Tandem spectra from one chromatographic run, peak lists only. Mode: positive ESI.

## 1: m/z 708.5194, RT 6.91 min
687.479, 25.76
685.415, 19.74
663.459, 38.21
609.394, 23.61
608.393, 69.09
607.393, 62.65
553.341, 27.91
552.329, 47.63
551.319, 49.78
534.294, 18.46
533.746, 18.46
530.491, 19.74
496.283, 40.77
496.254, 66.11
495.256, 47.22
441.202, 18.88
440.205, 32.18
440.193, 24.04
439.206, 100.00
384.129, 36.47
383.138, 76.81
369.358, 19.31
327.074, 36.47
311.127, 22.31
295.157, 18.46
239.234, 18.88
201.063, 25.76
109.060, 21.89

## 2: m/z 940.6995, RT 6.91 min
687.319, 8.19
686.435, 39.43
686.239, 9.48
685.920, 7.76
685.563, 10.78
685.439, 100.00
682.079, 9.05
673.323, 11.85
661.451, 8.62
511.512, 9.27
468.914, 9.48
437.201, 9.05
433.492, 7.97
416.953, 8.84
385.239, 7.97
282.092, 10.78
281.688, 12.93
280.193, 8.62
279.152, 10.56
279.072, 9.48
278.155, 8.62
277.266, 8.19
276.127, 8.40
274.061, 8.84
273.175, 11.85
254.883, 7.97
149.030, 9.48
102.097, 12.50

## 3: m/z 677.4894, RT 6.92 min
668.205, 7.65
663.458, 16.24
634.590, 8.95
629.721, 9.52
608.404, 13.24
607.381, 35.45
553.294, 7.84
552.333, 25.76
551.326, 59.91
509.560, 9.52
496.262, 22.01
495.323, 8.95
495.263, 100.00
488.249, 9.33
477.182, 8.02
441.212, 7.65
440.200, 30.03
439.199, 58.01
384.141, 13.81
383.136, 37.30
380.818, 8.21
363.172, 12.31
334.954, 8.40
327.076, 18.47
311.180, 9.52
307.075, 8.21
251.057, 11.38
214.843, 7.65

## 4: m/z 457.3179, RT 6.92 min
438.896, 63.65
419.827, 67.25
410.464, 52.70
410.311, 45.44
403.194, 47.27
385.259, 56.33
382.147, 67.25
375.214, 63.65
351.196, 94.54
332.126, 67.25
324.743, 50.90
315.877, 47.27
312.723, 50.90
311.123, 79.97
301.150, 56.33
295.940, 98.14
289.291, 94.54
269.209, 47.27
265.133, 100.00
220.120, 94.54
219.884, 69.05
217.174, 59.99
217.092, 61.79
190.778, 81.82
182.895, 61.79
173.131, 49.07
120.982, 69.05
73.978, 67.25

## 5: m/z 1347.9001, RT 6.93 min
688.443, 2.41
687.439, 10.21
686.436, 48.41
685.433, 100.00

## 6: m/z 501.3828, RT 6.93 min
501.376, 100.00
499.381, 5.21
474.901, 5.11
462.556, 3.13
445.500, 3.34
439.079, 3.44
431.331, 4.48
423.751, 3.23
422.989, 3.23
414.230, 4.17
402.878, 3.34
389.190, 4.69
387.347, 4.80
375.916, 3.96
364.181, 3.34
347.665, 3.23
325.094, 5.00
305.142, 5.00
299.963, 3.02
269.781, 4.28
251.122, 5.21
239.831, 5.32
220.129, 4.69
201.108, 5.00
194.130, 3.96
184.954, 4.48
149.132, 4.90
137.010, 3.23

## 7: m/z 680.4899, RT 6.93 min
678.487, 14.32
677.472, 20.65
664.458, 15.14
663.441, 20.04
609.377, 13.90
608.386, 31.49
607.390, 33.54
553.331, 13.29
553.319, 12.27
552.331, 30.66
551.327, 88.96
496.266, 56.64
495.260, 85.50
440.205, 28.22
440.064, 9.81
439.200, 100.00
406.887, 10.02
384.142, 24.34
383.140, 52.98
363.176, 22.29
359.268, 10.22
351.132, 10.84
328.022, 9.81
327.079, 38.45
312.191, 12.27
307.110, 22.50
222.899, 10.02
175.046, 9.81

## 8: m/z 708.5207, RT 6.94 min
705.416, 19.73
688.498, 20.18
664.463, 22.42
663.447, 45.29
647.667, 20.63
610.378, 25.56
609.405, 23.32
608.395, 56.49
607.387, 67.72
592.194, 19.29
558.832, 20.63
553.314, 35.42
552.326, 41.70
551.322, 54.25
496.275, 87.45
495.260, 100.00
479.205, 19.73
474.234, 18.84
454.692, 18.84
440.216, 34.08
439.203, 78.03
384.138, 19.29
383.131, 22.42
378.315, 20.63
251.042, 26.90
232.130, 20.63
226.949, 20.18
101.078, 19.29

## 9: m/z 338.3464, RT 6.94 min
336.249, 24.43
226.128, 8.07
225.131, 25.15
224.128, 100.00
223.104, 5.66
209.098, 6.29
204.250, 5.45
196.084, 4.72
195.089, 17.09
194.084, 10.69
180.061, 4.93
176.910, 5.14
171.092, 5.03
155.133, 5.55
152.106, 9.54
151.095, 8.18
150.090, 18.44
139.086, 4.72
138.875, 4.82
136.113, 9.64
134.088, 6.81
123.083, 4.93
109.102, 5.87
109.072, 5.03
97.061, 6.40
89.008, 5.03
53.075, 5.45
48.988, 6.60

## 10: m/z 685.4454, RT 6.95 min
683.763, 51.34
683.432, 73.87
683.399, 47.74
682.414, 84.68
681.258, 47.74
680.848, 46.86
670.418, 48.66
667.176, 45.94
592.969, 49.54
553.327, 100.00
552.320, 67.58
541.036, 50.46
515.245, 50.46
497.298, 60.35
497.267, 92.80
496.281, 85.59
479.998, 57.66
441.211, 65.75
440.204, 89.19
439.202, 45.94
426.801, 51.34
418.035, 45.06
395.011, 52.26
366.258, 52.26
353.266, 52.26
192.072, 46.86
188.099, 56.75
147.115, 78.39

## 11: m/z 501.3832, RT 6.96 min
497.861, 44.26
485.425, 82.72
481.447, 65.40
386.149, 59.62
358.156, 46.19
345.157, 84.67
338.039, 80.83
331.216, 71.17
319.200, 80.83
277.183, 55.77
270.874, 67.32
268.817, 53.85
267.126, 51.92
259.174, 80.83
201.071, 100.00
186.025, 38.49
165.095, 98.11
158.967, 88.52
157.078, 63.47
147.974, 44.26
139.885, 78.87

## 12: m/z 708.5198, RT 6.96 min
705.602, 17.05
687.472, 24.08
670.485, 18.73
664.453, 24.41
663.448, 40.80
662.463, 17.05
608.394, 51.51
607.799, 17.72
607.388, 88.28
553.348, 24.08
552.331, 26.76
551.329, 100.00
545.791, 16.72
503.584, 15.38
497.276, 32.79
496.260, 27.10
495.266, 73.93
440.220, 22.41
440.197, 33.79
439.203, 63.23
385.121, 17.05
384.177, 23.07
383.139, 35.79
377.879, 18.05
328.076, 17.05
327.076, 22.41
281.040, 16.39
174.183, 22.41

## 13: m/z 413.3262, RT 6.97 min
413.325, 100.00
410.452, 6.60
409.340, 7.97
359.989, 7.75
331.216, 7.75
322.251, 8.20
316.174, 7.06
313.198, 8.43
311.081, 8.89
305.046, 10.25
297.236, 11.16
287.034, 6.84
280.030, 9.34
278.035, 8.43
277.117, 7.97
273.017, 11.85
269.029, 7.29
265.172, 10.25
251.848, 10.71
251.021, 7.52
230.973, 7.52
189.160, 8.20
157.890, 8.20
148.132, 7.75
147.118, 8.89
133.099, 12.07
112.075, 7.29
104.067, 10.02

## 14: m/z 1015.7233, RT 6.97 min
758.567, 17.37
687.438, 23.73
686.512, 18.23
686.433, 58.50
685.434, 100.00
684.186, 20.76
683.920, 23.30
683.405, 19.91
682.931, 20.76
682.423, 15.67
680.458, 20.34
679.405, 16.10
595.351, 15.67
535.209, 21.19
432.320, 18.23
358.367, 15.67
357.185, 18.23
355.690, 19.49
355.278, 17.80
354.227, 26.68
353.330, 17.80
353.235, 18.64
352.842, 19.07
350.275, 19.07
348.073, 19.49
321.856, 20.34
269.948, 18.64
231.166, 15.26

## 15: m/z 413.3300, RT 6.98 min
410.363, 34.24
387.402, 32.45
371.254, 28.84
371.108, 50.48
358.044, 57.67
345.076, 30.63
327.868, 37.85
323.063, 40.54
313.079, 28.84
311.071, 42.36
310.233, 27.94
308.080, 39.64
305.163, 33.34
301.140, 37.85
293.061, 33.34
291.017, 35.13
251.017, 44.15
245.025, 36.95
243.277, 31.55
204.179, 32.45
193.106, 43.25
172.919, 37.85
168.016, 34.24
161.135, 36.95
160.109, 34.24
156.964, 30.63
147.116, 100.00
140.893, 36.06

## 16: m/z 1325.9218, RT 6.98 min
1066.158, 6.21
686.526, 6.66
685.438, 6.51
665.457, 19.97
664.451, 33.28
663.453, 83.74
662.394, 7.99
609.398, 10.80
608.401, 32.84
607.390, 100.00
595.507, 6.21
583.879, 6.66
582.466, 7.84
564.663, 6.36
553.324, 11.69
552.337, 22.63
551.327, 59.18
496.268, 28.54
495.266, 48.07
492.082, 6.51
491.867, 6.51
480.378, 9.47
476.030, 6.06
439.199, 14.20
389.163, 7.10
363.178, 6.81
320.874, 9.32
250.174, 6.06

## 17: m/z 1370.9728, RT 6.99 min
890.871, 11.61
709.521, 11.61
709.399, 10.53
708.499, 26.32
685.431, 10.53
665.461, 14.34
665.449, 24.87
665.383, 8.35
664.453, 36.11
663.454, 100.00
654.167, 8.17
609.375, 9.80
608.394, 23.78
607.391, 35.03
554.353, 8.35
553.328, 9.44
552.336, 27.05
551.724, 9.44
551.414, 10.16
551.329, 39.92
496.317, 10.53
496.266, 30.49
495.268, 23.60
408.740, 10.16
369.308, 8.53
265.963, 10.16
251.119, 9.80
129.987, 9.98

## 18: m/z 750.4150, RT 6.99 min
712.380, 13.60
711.383, 32.01
710.388, 52.25
709.379, 100.00
695.346, 15.73
693.357, 40.80
693.149, 12.00
686.432, 38.13
685.434, 44.53
664.419, 11.47
656.322, 16.53
647.495, 13.60
615.414, 11.47
608.421, 12.27
583.672, 10.93
568.310, 11.73
563.349, 10.67
495.258, 11.73
487.197, 17.60
447.162, 10.67
439.202, 15.47
436.041, 10.67
387.210, 12.81
300.833, 13.87
249.051, 13.33
226.947, 11.73
184.078, 10.93
171.100, 12.54

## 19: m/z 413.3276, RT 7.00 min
411.372, 28.58
387.222, 27.21
328.116, 32.67
325.084, 34.70
309.091, 29.26
308.084, 33.34
305.048, 53.75
302.167, 29.26
293.078, 38.78
281.167, 27.21
281.084, 31.99
269.033, 29.93
266.109, 26.54
257.709, 27.21
251.007, 45.57
231.173, 29.26
223.155, 33.34
217.100, 29.93
212.963, 27.90
181.066, 27.21
168.829, 27.21
153.152, 34.02
147.115, 100.00
117.960, 40.81
117.073, 32.67
116.963, 31.30
105.075, 29.93
90.897, 25.86

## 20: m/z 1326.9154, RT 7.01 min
685.445, 9.24
666.467, 12.32
665.467, 7.97
664.458, 62.50
663.453, 81.15
609.402, 13.22
608.399, 53.27
607.387, 84.96
554.325, 12.50
553.329, 15.22
552.331, 52.20
551.324, 88.57
532.749, 9.96
498.284, 8.15
497.285, 15.76
496.267, 48.56
495.263, 100.00
456.681, 9.24
439.202, 26.81
439.046, 7.79
381.945, 11.05
371.795, 8.15
371.123, 7.79
356.922, 9.78
332.177, 9.96
325.921, 10.33
189.160, 7.61
107.967, 8.15

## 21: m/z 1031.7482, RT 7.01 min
754.358, 7.01
742.070, 5.97
739.481, 6.12
731.546, 6.12
686.438, 10.30
685.454, 12.09
564.422, 5.82
374.302, 10.89
373.176, 6.27
372.305, 6.27
372.152, 5.67
371.306, 8.06
371.166, 13.73
370.299, 33.13
369.297, 100.00
369.263, 59.42
366.274, 9.11
366.223, 7.01
364.265, 6.12
361.308, 5.67
347.179, 6.27
345.298, 5.67
323.371, 5.97
321.234, 7.61
316.752, 6.57
288.916, 5.52
238.154, 8.95
151.097, 5.82

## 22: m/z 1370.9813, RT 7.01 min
710.490, 12.52
709.498, 16.94
708.513, 39.45
704.432, 10.68
702.502, 10.44
686.454, 14.38
685.478, 10.68
665.455, 53.61
664.450, 47.34
663.449, 100.00
652.676, 11.14
610.413, 11.83
608.392, 22.05
607.382, 68.46
554.246, 11.37
552.331, 30.15
551.327, 44.78
513.747, 10.68
496.271, 13.92
495.263, 38.53
439.221, 11.37
418.287, 10.68
363.426, 10.91
341.319, 10.21
298.187, 11.60
262.060, 10.68
256.302, 12.30
177.069, 12.07

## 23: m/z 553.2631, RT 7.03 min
551.628, 39.01
551.335, 100.00
551.287, 31.00
550.610, 29.00
522.272, 28.00
479.183, 35.01
420.178, 39.01
419.181, 33.01
412.398, 49.02
371.196, 37.01
357.061, 28.00
356.843, 46.03
336.285, 32.01
316.065, 38.03
300.322, 31.00
252.050, 42.03
246.088, 40.03
238.074, 31.00
231.000, 29.00
227.198, 40.03
225.020, 33.01
223.059, 34.01
186.090, 27.00
181.066, 33.01
168.943, 50.00
167.063, 31.00
148.115, 39.01
133.977, 35.01

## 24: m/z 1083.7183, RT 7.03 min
689.454, 4.62
686.429, 8.28
685.431, 13.33
666.759, 4.44
663.457, 4.01
661.748, 4.35
426.284, 11.58
426.221, 4.27
425.284, 34.84
424.387, 5.14
423.256, 8.19
422.258, 33.18
421.255, 100.00
387.108, 4.18
371.296, 4.01
359.382, 5.31
346.775, 4.01
345.198, 4.18
309.132, 5.66
304.725, 4.27
284.192, 3.83
274.208, 3.92
255.143, 3.83
253.075, 3.83
216.843, 4.10
172.145, 3.83
153.056, 4.62
135.074, 4.27

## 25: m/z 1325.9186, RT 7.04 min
686.435, 7.31
685.438, 11.80
665.468, 12.08
664.454, 31.03
664.363, 6.88
663.451, 77.10
660.371, 6.32
609.395, 12.22
608.389, 26.54
607.392, 100.00
573.589, 6.88
563.141, 6.60
553.327, 11.52
552.336, 40.45
551.403, 7.87
551.328, 89.45
550.465, 7.17
497.266, 9.83
496.269, 26.83
495.265, 80.32
440.200, 7.87
439.200, 7.87
436.148, 6.46
407.927, 7.87
383.134, 7.31
345.017, 6.46
226.949, 6.88
205.932, 6.18

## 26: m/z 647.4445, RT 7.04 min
647.439, 100.00
645.496, 10.98
644.404, 10.98
562.397, 11.77
535.334, 11.77
496.295, 10.98
486.518, 18.04
458.767, 14.12
441.288, 14.51
441.104, 14.12
431.146, 13.72
429.272, 16.08
418.222, 11.77
415.727, 14.51
380.150, 13.33
352.880, 17.26
345.050, 13.33
291.102, 18.43
290.158, 17.65
269.003, 16.86
257.278, 16.08
227.102, 12.16
211.059, 19.21
203.173, 23.13
201.127, 16.47
189.165, 20.00
184.892, 12.94
173.886, 13.72

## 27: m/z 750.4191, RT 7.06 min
712.370, 38.31
711.377, 72.02
710.386, 82.37
709.384, 100.00
696.363, 21.07
695.340, 25.66
694.336, 35.25
693.352, 56.30
692.422, 20.31
687.428, 24.52
686.453, 27.20
685.433, 80.08
668.725, 16.86
653.318, 42.53
561.301, 18.77
480.418, 16.86
476.269, 18.40
471.162, 24.52
431.150, 26.83
431.117, 18.77
427.242, 17.63
413.247, 17.24
387.210, 23.38
333.056, 27.98
315.213, 19.15
243.135, 19.15
210.143, 20.31
189.086, 19.54

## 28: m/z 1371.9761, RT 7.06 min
748.711, 7.01
710.521, 8.72
709.865, 7.95
709.513, 19.01
709.383, 11.06
708.506, 24.61
705.397, 7.32
685.438, 18.07
666.468, 8.72
665.460, 32.25
664.458, 48.90
663.456, 85.50
609.398, 13.71
608.401, 23.83
608.217, 8.72
607.390, 100.00
588.080, 8.26
552.328, 22.74
551.327, 78.52
517.082, 7.63
507.469, 8.41
496.278, 13.55
496.249, 11.99
495.267, 31.93
439.208, 9.34
390.106, 7.01
370.767, 8.10
299.206, 6.85

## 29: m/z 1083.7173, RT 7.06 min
764.109, 3.44
686.431, 10.72
685.441, 11.97
425.282, 3.76
424.294, 4.46
423.266, 12.29
423.206, 5.40
422.254, 21.68
421.869, 4.15
421.362, 4.77
421.255, 100.00
369.741, 3.60
361.244, 7.28
344.226, 3.76
333.169, 4.07
326.090, 3.37
311.145, 5.40
309.132, 3.44
308.849, 3.37
297.827, 3.60
241.994, 4.07
229.267, 3.52
227.129, 5.24
175.866, 3.91
171.063, 4.38
162.112, 3.52
153.054, 21.29
69.960, 3.76

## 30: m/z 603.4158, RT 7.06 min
603.411, 100.00
599.277, 10.79
597.033, 8.57
580.935, 12.70
558.381, 11.74
558.278, 11.11
517.374, 10.79
514.171, 10.16
476.843, 12.38
466.383, 9.20
459.147, 10.47
457.699, 11.43
439.092, 10.79
388.006, 12.38
354.816, 10.47
352.839, 10.47
321.188, 11.43
250.180, 18.41
233.764, 8.25
230.891, 14.60
218.994, 13.33
199.781, 13.96
190.158, 13.65
184.881, 13.96
176.064, 18.09
173.095, 8.57
139.035, 9.52
82.115, 11.11

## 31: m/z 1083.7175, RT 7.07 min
942.612, 2.87
735.433, 2.64
711.759, 2.24
687.453, 2.51
687.199, 2.42
686.427, 7.57
685.426, 12.54
425.275, 5.19
424.270, 4.75
423.261, 8.55
422.256, 23.65
421.254, 100.00
419.326, 2.46
419.280, 4.25
361.241, 4.39
340.360, 2.15
335.902, 2.33
326.399, 2.24
310.134, 2.28
309.131, 4.52
249.111, 4.17
227.123, 5.78
195.096, 2.24
171.065, 5.69
153.053, 9.49
149.166, 2.24
146.984, 2.19
125.060, 2.46

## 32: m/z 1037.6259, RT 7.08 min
726.452, 5.00
704.440, 6.64
687.446, 14.40
686.434, 51.27
685.433, 100.00
685.309, 6.95
685.253, 6.74
685.041, 4.29
675.825, 4.39
670.079, 4.90
508.352, 4.70
474.902, 4.70
377.309, 5.72
377.183, 5.00
376.318, 7.05
376.260, 5.82
375.306, 5.00
375.249, 4.50
375.155, 18.80
374.309, 22.88
373.106, 5.31
372.323, 5.00
371.314, 4.70
371.237, 5.21
370.297, 7.76
369.997, 4.50
332.809, 4.19
284.813, 4.29

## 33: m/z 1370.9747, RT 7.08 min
915.761, 9.30
725.363, 9.84
710.529, 8.94
710.522, 11.63
709.503, 13.60
708.498, 45.26
702.410, 12.70
685.437, 7.87
669.435, 9.12
665.453, 18.25
665.317, 8.23
664.448, 58.69
663.454, 100.00
608.386, 41.50
607.391, 70.65
604.883, 8.41
553.331, 12.70
552.765, 9.66
552.329, 31.67
551.329, 57.23
551.031, 7.87
496.266, 10.38
495.315, 8.05
495.265, 37.74
439.197, 9.12
383.140, 7.87
364.038, 8.94
226.949, 8.23

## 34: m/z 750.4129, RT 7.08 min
720.368, 17.02
713.374, 14.28
712.386, 33.13
711.371, 64.75
710.496, 16.11
710.381, 47.12
709.375, 100.00
698.215, 13.07
695.346, 13.07
693.334, 29.49
693.222, 13.98
692.908, 13.07
686.434, 27.95
685.432, 59.28
617.396, 13.38
554.203, 13.38
553.173, 15.20
528.691, 15.20
487.167, 13.38
458.299, 16.71
388.209, 13.67
331.155, 13.07
321.270, 13.98
315.047, 17.32
270.206, 14.59
221.111, 12.77
137.101, 16.71
102.091, 13.07

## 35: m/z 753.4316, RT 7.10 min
751.450, 15.10
751.005, 15.71
750.487, 15.41
725.433, 13.60
720.394, 15.71
712.386, 52.25
711.376, 49.85
710.381, 66.75
709.375, 91.26
695.361, 19.34
694.347, 17.22
693.351, 13.89
691.908, 16.61
691.412, 15.10
686.421, 38.06
685.430, 100.00
655.297, 15.71
576.395, 12.68
495.255, 12.99
489.182, 14.20
469.707, 12.99
424.276, 13.60
423.284, 15.41
401.102, 15.41
331.155, 14.20
327.943, 12.99
299.019, 16.92
232.891, 12.68

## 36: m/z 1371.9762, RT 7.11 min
1191.208, 8.47
709.511, 17.26
709.367, 13.20
708.512, 38.92
704.410, 10.58
703.409, 8.14
697.815, 7.98
686.432, 8.80
685.446, 11.24
665.462, 16.28
664.456, 48.85
663.554, 8.14
663.454, 100.00
609.433, 14.66
608.391, 15.64
607.393, 63.38
573.284, 8.63
552.328, 41.85
551.324, 48.85
495.754, 7.00
495.264, 23.62
476.039, 10.10
473.307, 6.84
473.186, 6.84
451.105, 7.98
436.398, 6.84
431.022, 8.31
378.940, 7.82

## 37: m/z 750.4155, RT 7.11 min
748.425, 13.92
712.375, 23.36
711.449, 12.34
711.381, 58.79
710.380, 84.77
709.377, 97.90
695.359, 11.55
694.349, 22.57
693.344, 39.89
692.920, 14.44
692.394, 14.70
686.428, 16.54
685.433, 100.00
664.449, 11.55
655.312, 11.55
653.317, 13.65
621.313, 12.34
474.139, 12.34
456.758, 11.55
391.195, 13.12
387.201, 13.39
374.147, 13.12
295.123, 12.87
295.003, 13.39
251.094, 13.65
233.031, 12.87
220.082, 11.55
200.130, 11.81

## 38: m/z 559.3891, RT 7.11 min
559.385, 100.00
557.435, 26.54
557.354, 30.25
542.574, 19.14
531.055, 16.05
527.552, 12.96
525.871, 19.14
520.077, 11.73
484.794, 13.57
427.307, 24.07
408.965, 27.15
408.217, 17.29
401.210, 19.75
397.376, 12.96
376.252, 27.78
372.036, 24.07
351.028, 14.82
350.111, 22.22
335.231, 13.57
295.222, 22.22
275.836, 20.98
255.929, 26.54
250.813, 31.47
186.087, 25.93
178.903, 18.52
176.963, 22.22
151.962, 29.00
122.068, 22.22

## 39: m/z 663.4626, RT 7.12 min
608.396, 4.46
607.392, 9.80
553.332, 3.76
552.333, 16.28
551.328, 32.69
498.277, 1.45
497.269, 8.34
496.268, 28.86
495.365, 1.45
495.266, 94.09
441.211, 6.40
440.206, 22.12
439.204, 100.00
419.240, 1.13
385.146, 2.06
384.144, 18.92
383.141, 83.40
363.170, 2.14
329.080, 1.87
328.079, 7.84
327.077, 35.62
308.112, 1.30
307.109, 5.47
252.046, 2.47
251.044, 10.22
148.121, 1.44
147.117, 3.03
119.082, 1.38

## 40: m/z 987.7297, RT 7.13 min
863.620, 6.69
694.439, 7.19
687.457, 18.73
687.424, 14.05
686.445, 48.17
685.439, 82.28
683.406, 8.36
646.675, 7.53
552.335, 7.19
519.356, 6.52
495.237, 8.36
439.205, 6.85
328.250, 8.86
328.182, 7.86
327.292, 7.69
326.273, 19.07
325.270, 100.00
323.189, 8.20
323.117, 7.86
321.170, 8.70
293.003, 7.03
220.112, 7.03
177.008, 7.69
153.912, 8.86
141.996, 8.70
131.141, 8.53
93.023, 7.69
92.903, 7.19

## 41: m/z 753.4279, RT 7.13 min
750.733, 14.65
721.392, 15.28
712.379, 36.62
711.382, 100.00
710.385, 80.57
709.382, 43.63
708.408, 17.20
695.386, 27.39
694.333, 19.10
693.350, 17.52
686.447, 43.31
685.439, 83.74
653.346, 14.97
648.426, 26.12
632.456, 16.25
607.390, 20.07
555.178, 16.56
521.336, 14.65
495.294, 25.17
424.260, 14.33
423.286, 26.76
383.140, 14.65
382.751, 15.92
337.089, 14.33
331.155, 15.28
233.083, 16.25
158.970, 14.01
94.068, 41.41

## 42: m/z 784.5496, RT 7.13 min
782.544, 9.80
782.500, 10.30
686.441, 29.91
685.427, 25.37
607.380, 16.58
496.263, 9.55
495.260, 17.59
490.751, 9.55
452.266, 10.30
419.926, 13.32
395.071, 10.80
386.150, 10.80
383.117, 9.55
382.280, 11.81
359.888, 10.80
346.798, 12.06
335.232, 11.81
219.165, 10.55
124.087, 17.83
123.099, 23.86
122.098, 100.00
122.008, 14.32
119.108, 12.31
115.866, 14.82
108.033, 11.81
107.069, 20.10
106.977, 12.31
97.126, 15.58

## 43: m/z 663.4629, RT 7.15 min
610.395, 1.23
608.392, 6.22
607.389, 7.86
553.339, 4.18
552.330, 13.27
551.327, 41.77
498.278, 1.15
497.270, 6.76
496.269, 35.74
495.266, 100.00
441.209, 5.18
440.208, 33.81
439.204, 98.97
439.130, 1.40
385.145, 4.43
384.145, 18.49
383.143, 86.04
363.172, 1.94
329.079, 1.79
328.082, 9.22
327.078, 37.77
308.109, 1.39
307.110, 5.83
252.049, 1.94
251.047, 9.77
161.134, 2.12
147.116, 4.90
119.086, 1.19

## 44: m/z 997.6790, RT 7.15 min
704.440, 1.79
688.446, 3.44
687.590, 1.75
687.442, 6.45
686.534, 1.92
686.437, 52.64
685.434, 100.00
685.223, 3.07
668.355, 2.12
663.453, 1.55
607.385, 2.65
551.325, 2.45
489.680, 1.59
341.231, 1.55
337.225, 2.71
337.109, 2.28
336.219, 4.73
335.218, 18.58
333.324, 1.72
291.891, 1.72
290.810, 2.31
289.207, 1.72
262.196, 1.69
247.202, 1.95
231.155, 1.52
224.092, 1.52
195.072, 1.72
132.161, 1.65

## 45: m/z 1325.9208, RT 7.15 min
1224.675, 4.67
686.448, 5.60
686.407, 4.50
685.434, 10.69
665.468, 12.05
664.457, 48.80
663.841, 4.50
663.453, 100.00
658.272, 5.52
609.401, 15.71
608.396, 35.74
607.389, 78.42
579.602, 4.41
574.839, 4.41
553.330, 7.13
552.334, 54.35
551.328, 99.32
497.276, 9.00
496.267, 22.41
495.267, 68.85
470.691, 4.92
440.201, 6.11
439.206, 24.37
438.084, 4.33
429.252, 4.24
369.225, 4.92
282.772, 5.60
189.163, 4.75

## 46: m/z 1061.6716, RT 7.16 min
687.427, 2.37
685.440, 7.26
403.330, 1.84
401.206, 20.29
400.402, 2.41
400.282, 3.31
400.211, 22.62
399.309, 2.15
399.211, 100.00
399.059, 1.92
397.837, 2.60
396.948, 1.92
390.067, 2.15
384.384, 1.84
341.930, 1.96
300.135, 2.37
290.756, 1.84
283.964, 2.11
261.114, 2.33
253.975, 2.11
243.071, 3.31
188.157, 2.11
156.134, 1.81
128.057, 1.88
100.084, 1.81
91.978, 1.84
74.083, 1.88
62.005, 1.92

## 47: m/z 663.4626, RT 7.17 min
663.453, 1.45
609.398, 1.49
608.394, 3.97
607.392, 8.04
554.327, 1.24
553.330, 3.07
552.331, 14.64
551.327, 35.18
497.271, 6.66
496.269, 34.20
495.266, 95.26
441.210, 5.14
440.206, 25.12
439.203, 100.00
385.148, 3.22
384.142, 17.33
383.140, 96.04
363.175, 2.96
328.081, 5.43
327.078, 40.53
308.111, 1.68
307.108, 6.59
251.048, 9.20
147.117, 6.25

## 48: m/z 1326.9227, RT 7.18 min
1181.140, 3.47
869.467, 3.54
665.448, 10.63
664.459, 49.61
663.452, 100.00
663.210, 3.83
611.392, 4.61
609.393, 12.48
608.393, 48.68
607.389, 80.52
605.270, 3.83
566.457, 4.04
553.336, 10.99
552.334, 38.99
551.327, 94.48
550.492, 3.61
497.267, 7.30
496.270, 34.72
495.359, 3.47
495.263, 81.15
476.100, 4.04
457.830, 3.83
440.201, 6.30
439.205, 21.19
383.135, 5.25
357.705, 3.54
319.190, 3.54
215.813, 3.83

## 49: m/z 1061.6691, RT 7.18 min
950.002, 5.34
702.793, 5.34
686.430, 9.22
685.431, 21.12
647.417, 5.34
404.363, 4.97
403.318, 8.74
403.215, 5.10
401.261, 4.97
401.204, 8.50
400.388, 5.10
400.217, 26.46
399.291, 6.43
399.209, 100.00
398.198, 5.58
397.292, 6.56
397.246, 6.92
396.908, 5.22
380.301, 4.86
359.309, 4.86
317.269, 5.22
269.866, 5.34
234.047, 5.34
192.998, 4.97
175.974, 5.95
156.135, 4.97
150.110, 5.34
107.969, 6.92

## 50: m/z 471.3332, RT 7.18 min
471.337, 100.00
469.435, 17.54
469.371, 16.59
463.863, 12.32
450.438, 6.63
432.279, 9.95
419.122, 11.85
406.081, 30.32
379.816, 21.80
373.174, 10.90
359.170, 19.43
316.114, 19.91
285.317, 14.22
259.117, 12.32
255.872, 16.59
231.221, 18.01
194.946, 14.70
131.090, 27.95

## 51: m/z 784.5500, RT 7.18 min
747.483, 6.82
747.410, 10.62
687.416, 6.50
686.412, 7.29
664.454, 6.50
663.458, 10.14
609.400, 6.66
607.386, 6.02
580.181, 6.34
552.330, 12.84
496.259, 6.66
496.188, 6.97
495.258, 9.51
466.284, 8.40
450.074, 6.97
384.134, 7.29
377.106, 5.86
362.657, 9.83
238.124, 6.82
175.133, 6.82
158.962, 6.50
125.094, 8.56
124.086, 17.27
123.101, 30.59
122.140, 5.86
122.096, 100.00
108.062, 5.70
107.076, 6.50

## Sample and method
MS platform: maXis
Study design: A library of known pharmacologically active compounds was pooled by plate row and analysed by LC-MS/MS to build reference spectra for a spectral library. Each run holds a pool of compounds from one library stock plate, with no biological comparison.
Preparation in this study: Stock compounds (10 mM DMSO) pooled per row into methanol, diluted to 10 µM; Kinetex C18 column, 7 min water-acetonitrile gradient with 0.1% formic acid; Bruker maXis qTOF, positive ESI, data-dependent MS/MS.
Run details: extract: methanol; run type: standard; dose: 10 µM
Project: NIH Pharmacologically Active Library
